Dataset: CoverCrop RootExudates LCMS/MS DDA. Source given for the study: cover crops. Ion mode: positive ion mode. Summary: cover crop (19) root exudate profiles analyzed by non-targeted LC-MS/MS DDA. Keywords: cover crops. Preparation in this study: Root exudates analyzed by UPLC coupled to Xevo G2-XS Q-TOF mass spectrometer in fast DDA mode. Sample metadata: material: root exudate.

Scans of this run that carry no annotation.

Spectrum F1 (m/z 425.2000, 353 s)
**>50%** 114.093, 408.281
**15-50%** 343.116, 425.199, 411.207, 112.109, 366.190, 199.115, 233.092, 100.115, 278.182, 380.262, 218.969, 343.141, 268.215, 114.085, 210.186, 339.005, 269.220, 170.123, 379.229, 385.156

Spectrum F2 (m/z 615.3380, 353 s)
**>50%** 144.077, 133.089, 89.063
**15-50%** 615.335, 166.089, 221.146, 534.270, 529.394, 567.412, 611.335, 437.237, 188.100, 89.057, 166.100, 360.785
**4-15%** 529.055, 578.904, 597.435, 566.747, 383.262, 440.109, 228.158

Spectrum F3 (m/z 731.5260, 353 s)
**>50%** 731.535
**<4%** 700.467, 553.127, 689.958, 711.295, 584.270, 600.947, 241.199, 345.219, 603.370, 713.289, 655.205, 718.347, 723.503, 711.452, 711.046, 576.238, 709.428, 687.303, 723.007, 575.012, 668.014

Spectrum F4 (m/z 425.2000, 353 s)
**>50%** 196.171, 385.157, 100.116, 343.128, 114.087
**15-50%** 112.113, 293.200, 321.154, 326.284, 385.173, 225.132, 112.125, 425.205, 312.249, 248.219, 311.182, 280.066, 308.181, 114.053, 385.198, 367.156, 380.253

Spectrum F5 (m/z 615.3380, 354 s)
**>50%** 166.090, 114.091, 133.088
**15-50%** 133.081, 615.335, 144.073, 436.817, 144.081, 177.109, 166.099, 609.128, 535.277, 567.418, 214.152, 333.764, 89.062, 575.136, 488.397, 567.079, 532.217, 491.693, 358.264

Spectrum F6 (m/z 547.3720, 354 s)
**>50%** 475.373, 324.758, 228.167, 207.077, 114.096, 352.781, 547.373, 268.218, 296.241, 315.761, 435.317, 166.175, 535.416, 331.757, 390.324
**15-50%** 382.297, 275.216, 210.151, 416.297, 416.316, 454.336, 526.361

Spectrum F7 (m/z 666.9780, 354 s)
**>50%** 658.485, 657.996, 594.461, 658.986
**15-50%** 537.908, 228.161, 594.955, 511.393, 602.454, 585.940, 657.968, 567.421, 659.479, 114.094, 650.469, 601.438, 601.943, 210.148, 322.262, 508.875, 536.374
**4-15%** 453.341

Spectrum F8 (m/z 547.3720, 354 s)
**>50%** 114.091, 268.225, 228.161, 324.759, 398.197, 197.181
**15-50%** 389.800, 114.096, 323.240, 529.884, 303.234, 425.821, 383.287, 100.082, 100.114, 426.320, 430.325, 345.789, 381.287, 352.786, 414.330, 352.809

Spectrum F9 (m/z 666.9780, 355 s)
**>50%** 657.989, 658.487, 594.466
**15-50%** 658.986, 510.387, 659.491, 594.961, 537.920, 228.156, 594.438, 595.953, 593.440, 453.343, 567.431, 601.997, 466.291, 410.318, 424.845
**4-15%** 602.948, 454.341, 210.143, 511.193

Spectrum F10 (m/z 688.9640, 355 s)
**>50%** 590.759

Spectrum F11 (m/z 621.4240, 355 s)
**>50%** 549.401, 549.902, 548.907, 492.860, 621.419
**15-50%** 493.356, 558.416, 612.936, 612.446, 492.373, 435.822, 341.242, 555.916, 613.445, 114.094, 613.425, 550.399, 503.733, 581.094, 613.925, 579.765, 483.855

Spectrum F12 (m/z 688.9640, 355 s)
**>50%** 688.975
**<4%** 689.390, 689.052, 688.478, 688.452, 689.315, 689.347, 689.273

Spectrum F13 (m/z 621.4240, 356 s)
**>50%** 549.401, 612.946, 549.920
**15-50%** 549.895, 492.861, 612.438, 550.393, 436.324, 476.815, 493.359, 228.168, 280.290, 464.331, 209.182, 351.254, 525.370, 613.433, 228.159, 227.175, 177.140, 574.399, 436.303

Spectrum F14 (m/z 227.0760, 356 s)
**>50%** 212.083
**15-50%** 184.088, 156.095
**4-15%** 211.076, 169.065, 209.094, 197.063, 166.076, 213.084, 209.102, 211.085

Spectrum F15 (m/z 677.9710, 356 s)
**>50%** 669.471, 606.447, 668.976, 612.944, 605.459, 605.946
**15-50%** 613.430, 669.990, 614.959, 656.337, 114.092, 556.397, 615.463, 669.514, 670.499, 670.470, 557.421, 503.277, 549.414, 555.411, 465.336, 502.220

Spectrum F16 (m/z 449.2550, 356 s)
**>50%** 434.258
**15-50%** 435.259, 114.096, 306.225
**4-15%** 367.199, 366.197, 100.114, 435.280, 220.207, 210.151, 366.219, 213.195, 277.179, 227.172, 355.306, 423.342, 240.019, 373.212, 440.374, 304.199, 238.106, 148.116

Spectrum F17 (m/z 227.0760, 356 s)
**>50%** 212.084
**15-50%** 184.088
**4-15%** 184.097, 141.071, 156.098, 213.085, 211.075, 166.079, 209.103, 199.112, 209.092, 185.095, 156.090, 165.069, 171.103, 169.062

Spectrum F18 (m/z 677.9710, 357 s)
**>50%** 669.483, 668.980, 605.943, 669.978
**15-50%** 656.348, 612.942, 341.250, 606.447, 612.432, 605.451, 549.393, 555.883, 492.361, 549.899, 613.439, 649.354, 375.283, 556.406, 548.895, 479.357, 637.187, 612.914

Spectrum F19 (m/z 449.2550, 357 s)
**>50%** 434.257, 306.223
**15-50%** 114.090, 449.249, 435.254, 268.219, 307.229, 322.250, 210.149
**4-15%** 425.737, 284.268, 343.771, 263.092, 176.127, 446.848, 431.257, 343.248, 283.093, 388.225, 100.120, 86.068, 101.116

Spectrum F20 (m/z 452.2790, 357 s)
**>50%** 452.276, 114.092, 409.293
**15-50%** 351.743, 322.259, 379.779, 356.161, 279.206, 323.228, 434.301, 409.275, 209.168, 407.187, 196.167, 372.225, 100.118, 279.182, 388.307, 237.148, 322.752, 334.239, 352.780

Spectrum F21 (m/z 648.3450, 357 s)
**>50%** 648.360
**<4%** 648.447, 648.417, 647.940

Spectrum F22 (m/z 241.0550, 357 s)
**>50%** 223.076, 195.081
**15-50%** 152.067, 224.083
**4-15%** 152.059, 167.091, 165.070, 226.096, 226.105, 167.080, 196.084, 153.070, 211.078

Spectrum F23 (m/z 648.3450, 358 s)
**>50%** 580.354

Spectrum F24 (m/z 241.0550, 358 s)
**>50%** 223.076, 195.082
**15-50%** 167.088, 152.068
**4-15%** 152.059, 226.101, 165.071, 224.086, 179.087, 128.065, 153.064, 226.155

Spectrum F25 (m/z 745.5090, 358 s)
**>50%** 745.517
**<4%** 625.938, 516.075, 98.036

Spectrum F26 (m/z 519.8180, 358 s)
**>50%** 479.268, 455.822
**15-50%** 114.089, 479.250, 324.773, 480.269, 432.700, 144.088, 205.072, 268.211, 359.701, 112.117, 357.217, 100.113, 462.220, 114.094, 390.295, 476.319, 228.163, 502.235, 512.325, 155.134

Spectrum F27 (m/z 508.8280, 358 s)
**>50%** 114.093, 436.316, 436.816, 379.774
**15-50%** 370.283, 228.165, 363.781, 492.406, 380.276, 351.740, 323.237, 323.740, 210.143, 437.316, 115.098, 314.222, 444.836
**4-15%** 307.228, 96.093, 307.244, 100.081, 166.125

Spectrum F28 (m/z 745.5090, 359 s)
**>50%** 745.515
**<4%** 745.362, 745.028, 745.594, 745.001, 745.403

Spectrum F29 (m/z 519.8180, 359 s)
**>50%** 479.271, 114.094
**15-50%** 486.279, 479.246, 430.015, 488.859, 480.259, 262.225, 268.215, 331.256, 386.311, 324.760, 210.150, 326.203, 490.342, 149.024, 455.832, 488.327, 196.169, 213.195, 280.713, 480.278

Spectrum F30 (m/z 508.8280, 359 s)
**>50%** 379.772, 436.313
**15-50%** 114.094, 371.283, 436.820, 323.230, 380.280, 213.210, 436.332, 114.088, 210.150, 228.162, 279.203, 115.095, 352.243, 437.313, 363.785, 370.762, 307.235, 112.112
**4-15%** 323.737, 436.802

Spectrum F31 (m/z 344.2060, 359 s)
**>50%** 152.107
**15-50%** 124.115, 283.171
**4-15%** 153.110, 107.087, 224.202, 125.099

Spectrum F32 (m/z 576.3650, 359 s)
**>50%** 211.120, 532.719, 569.134
**15-50%** 316.754, 558.449, 568.831, 416.891, 374.161, 228.169, 504.407, 341.256, 402.243, 381.310, 178.139, 507.204, 435.134, 494.170, 311.238, 427.789

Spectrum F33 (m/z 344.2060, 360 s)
**>50%** 152.107
**15-50%** 124.114
**4-15%** 283.174, 153.109, 283.164, 265.156, 283.187, 100.112, 107.089, 197.103, 197.096, 252.205

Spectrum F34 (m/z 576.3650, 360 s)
**>50%** 334.246, 149.031, 114.089, 558.188
**15-50%** 275.184, 510.845, 500.683, 265.122, 485.362, 336.233

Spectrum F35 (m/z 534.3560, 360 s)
**>50%** 243.214, 149.023, 384.331, 479.375, 114.094
**15-50%** 89.066, 398.985, 268.214, 351.233, 323.241, 267.224, 218.098, 303.238, 422.193, 285.225, 388.702, 142.123, 472.313, 379.784, 196.174, 275.116, 515.276

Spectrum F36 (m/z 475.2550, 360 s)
**>50%** 207.068, 437.239, 212.180, 393.215, 144.085, 114.093, 133.091, 416.142, 313.191, 230.236, 457.216, 311.169, 297.219, 303.236, 277.100, 436.319, 439.328, 458.236, 211.182, 220.961, 471.386
**15-50%** 295.194

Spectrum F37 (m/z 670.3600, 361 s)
**>50%** 662.948, 540.393

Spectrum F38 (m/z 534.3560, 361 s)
**>50%** 114.101, 516.246
**15-50%** 210.147, 407.254, 345.671, 435.818, 481.866, 114.090, 292.238, 324.762, 439.370, 341.236, 290.137, 310.235, 351.294, 525.888, 512.235, 301.197, 515.386, 384.302, 397.331, 384.330

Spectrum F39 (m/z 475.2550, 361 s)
**>50%** 475.254
**15-50%** 114.087, 459.899, 149.030, 444.339, 305.160, 427.000, 207.062, 266.221, 283.175, 133.094, 213.203, 300.210, 391.137, 139.085, 313.193, 100.112, 447.248, 393.231, 417.241, 458.136, 461.226

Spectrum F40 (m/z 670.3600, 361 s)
**>50%** 662.463

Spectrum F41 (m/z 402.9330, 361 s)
**>50%** 331.210
**15-50%** 114.089, 220.189, 331.226, 322.260, 114.095
**4-15%** 332.209, 96.077, 100.119, 303.099, 361.232, 100.076, 171.153, 227.082, 210.152, 212.169, 303.130, 311.137, 248.723, 100.112, 248.218, 213.199

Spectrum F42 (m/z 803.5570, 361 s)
**>50%** 803.562
**<4%** 241.130, 318.260, 761.047, 541.394, 795.022, 447.184, 762.831, 786.365, 367.194, 658.273, 795.350, 794.527, 292.167, 450.805, 485.671, 169.139, 781.549, 639.331, 775.019, 711.146, 745.311

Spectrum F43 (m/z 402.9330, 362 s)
**>50%** 331.204, 331.219
**15-50%** 196.173, 114.088, 114.094, 326.295, 362.248, 313.281, 269.222, 100.080, 81.072, 276.149, 210.165, 332.220, 332.208, 304.757
**4-15%** 83.088, 292.683, 243.038, 199.147, 195.192, 209.142

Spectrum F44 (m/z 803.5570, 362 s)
**>50%** 803.557
**<4%** 734.422, 800.544, 543.784, 759.381, 665.921, 194.110, 723.359, 615.294, 797.555, 485.268, 727.283, 675.530, 177.118, 787.893, 669.281, 709.440, 506.187, 601.143, 613.274, 310.739, 549.808

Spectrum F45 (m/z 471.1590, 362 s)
**>50%** 281.099, 299.110
**15-50%** 367.137, 385.147, 195.063, 213.074
**4-15%** 282.101, 368.140, 300.114, 386.153

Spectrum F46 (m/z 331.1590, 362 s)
**>50%** 227.107
**15-50%** 211.113, 217.086
**4-15%** 228.109, 209.101, 313.178, 203.108, 209.140, 114.089, 201.090, 203.073, 166.080, 295.181, 171.078, 199.074, 199.088, 159.117, 183.122, 253.121, 154.080, 143.085, 295.169

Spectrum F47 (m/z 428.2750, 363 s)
**>50%** 254.213, 172.133
**15-50%** 149.023, 314.236, 172.141, 205.049
**4-15%** 207.067, 346.232, 255.217, 154.123, 297.041, 346.218, 232.162, 371.071, 133.106, 142.122, 315.245, 353.066

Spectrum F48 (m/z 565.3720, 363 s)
**>50%** 492.855, 493.359, 114.092, 436.315
**15-50%** 492.874, 379.777, 436.819, 437.317, 499.866
**4-15%** 341.244, 408.284, 435.837, 493.879, 493.861, 407.216, 546.311, 400.257, 556.375, 380.275, 557.370, 501.374, 494.359

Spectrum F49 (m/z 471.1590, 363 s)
**>50%** 281.099, 299.109
**15-50%** 367.136, 385.147, 195.063, 213.073
**4-15%** 213.081, 282.101, 368.139, 300.114, 386.149

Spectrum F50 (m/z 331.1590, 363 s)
**>50%** 227.107
**15-50%** 211.111, 217.088
**4-15%** 228.115, 225.129, 199.078, 313.188, 285.182, 295.170, 211.123, 253.120, 219.102, 155.091, 209.137, 315.159, 203.107, 157.103, 285.193, 155.082, 201.089, 222.146, 212.115

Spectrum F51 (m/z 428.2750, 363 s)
**>50%** 149.023, 254.213
**15-50%** 172.132, 205.049, 314.234, 172.139, 207.066, 346.221, 297.043
**4-15%** 242.212, 189.061, 353.074, 355.082, 142.127, 297.031, 297.053, 346.232, 154.122, 315.234, 133.101, 238.222, 255.220

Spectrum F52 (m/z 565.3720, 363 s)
**>50%** 492.855, 436.315, 493.363, 436.816
**15-50%** 114.089, 565.366, 493.348, 427.816, 380.267, 501.375, 379.771, 556.890, 426.816, 556.916, 322.753, 245.196, 499.857, 409.808, 494.351, 408.788
**4-15%** 556.388, 557.390

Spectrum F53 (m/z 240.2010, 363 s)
**>50%** 158.155
**15-50%** 81.070
**4-15%** 196.117, 55.058, 195.087, 224.144, 207.081, 83.087, 67.053, 79.052, 71.048, 143.091, 225.157, 197.123, 131.090, 159.020, 211.131, 140.143, 183.083, 123.116, 197.059, 198.129

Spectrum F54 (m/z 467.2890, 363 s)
**>50%** 266.249
**15-50%** 284.259
**4-15%** 267.252, 285.262, 229.050

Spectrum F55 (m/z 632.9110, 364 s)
**>50%** 441.652

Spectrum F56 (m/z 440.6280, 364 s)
**>50%** 114.094
**15-50%** 322.251, 210.155, 152.151, 313.275, 112.117, 100.112, 212.170, 100.075, 213.192, 266.204, 397.330, 417.858
**4-15%** 268.206, 336.144, 148.126, 112.111, 418.348, 296.249, 220.183, 341.173, 396.291

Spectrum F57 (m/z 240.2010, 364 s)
**>50%** 158.155, 81.070
**15-50%** 210.137, 211.138, 210.125, 159.024, 198.107, 198.131, 197.103, 195.094, 141.077
**4-15%** 143.088, 143.078, 197.125, 183.080, 71.050, 95.086, 207.123, 196.114, 123.128, 158.103, 180.101

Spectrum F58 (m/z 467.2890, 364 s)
**>50%** 266.250
**15-50%** 284.258, 267.251
**4-15%** 467.283, 229.045, 285.266

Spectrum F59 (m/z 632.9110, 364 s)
**>50%** 609.411

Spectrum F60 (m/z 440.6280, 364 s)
**>50%** 114.096, 114.089
**15-50%** 196.176, 210.154, 213.195, 331.210, 209.159, 277.164, 182.155, 418.218, 309.254, 361.302, 209.168, 197.129, 276.718, 352.784
**4-15%** 228.165, 220.194, 212.179, 301.254, 368.290, 173.081

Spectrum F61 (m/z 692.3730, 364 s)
**>50%** 692.385
**<4%** 692.469, 692.500, 692.810, 691.919

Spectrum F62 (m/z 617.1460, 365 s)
**>50%** 608.458, 544.923, 608.955, 609.440, 454.353, 228.162, 552.427, 566.443, 488.888, 431.844, 494.406, 424.351, 585.338, 413.125, 545.426, 114.091, 437.848
**15-50%** 552.919, 315.287, 227.177, 520.717, 435.293

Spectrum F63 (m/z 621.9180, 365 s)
**>50%** 549.400
**15-50%** 613.435, 492.868, 549.896, 436.320, 612.929, 492.849, 228.162, 493.355, 114.090, 556.388, 613.932, 555.894, 341.243
**4-15%** 550.392, 493.338, 464.823, 436.816, 500.359, 223.111, 408.290, 228.154
